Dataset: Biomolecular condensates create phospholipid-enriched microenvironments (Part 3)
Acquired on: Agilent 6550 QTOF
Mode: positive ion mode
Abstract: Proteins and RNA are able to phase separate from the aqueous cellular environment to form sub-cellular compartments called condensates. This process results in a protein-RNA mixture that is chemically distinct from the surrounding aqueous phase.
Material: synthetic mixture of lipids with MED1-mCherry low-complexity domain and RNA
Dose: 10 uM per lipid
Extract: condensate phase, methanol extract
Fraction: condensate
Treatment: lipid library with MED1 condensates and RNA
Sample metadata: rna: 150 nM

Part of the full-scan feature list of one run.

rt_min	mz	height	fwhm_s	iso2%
3.56	122.098	2.1e4	29	-
3.56	307.205	1.8e4	12	-
3.74	291.264	2.0e4	24	-
3.84	127.016	2.7e4	10	-
3.86	305.158	3.4e4	17	-
3.94	992.746	3.1e4	21	-
4.04	190.091	3.2e4	152	-
4.12	353.233	1.9e4	32	-
4.12	321.316	1.8e4	12	-
4.16	415.212	2.1e4	57	-
4.19	149.023	1.9e4	9	-
4.21	296.106	3.8e4	266	-
4.50	122.096	1.9e4	9	-
4.54	236.097	2.4e4	118	-
4.55	277.141	2.8e4	11	-
4.57	349.184	1.8e4	6	-
4.60	1036.771	2.3e4	20	-
4.80	353.233	1.9e4	21	-
4.97	291.263	2.0e4	69	-
5.00	307.202	1.9e4	34	-
5.28	1080.798	2.6e4	18	-
5.28	549.417	2.1e4	13	-
5.28	209.156	1.6e4	11	-
5.35	371.229	2.3e4	13	-
5.45	690.507	3.5e4	19	-
5.58	368.255	2.0e4	34	-
5.58	89.071	1.8e4	7	-
5.79	1124.824	3.2e4	11	-
5.79	368.255	1.8e4	29	-
5.86	516.302	2.2e4	8	-
6.14	264.108	2.2e4	6	-
6.17	1168.849	2.6e4	9	-
6.31	579.428	2.9e4	9	-
6.39	560.328	3.1e4	10	-
6.42	208.170	3.1e4	301	-
6.44	368.255	2.0e4	39	-
6.46	312.192	1.9e4	10	-
6.52	190.091	2.0e4	33	-
6.52	1212.876	1.9e4	5	-
6.55	317.056	1.9e4	9	-
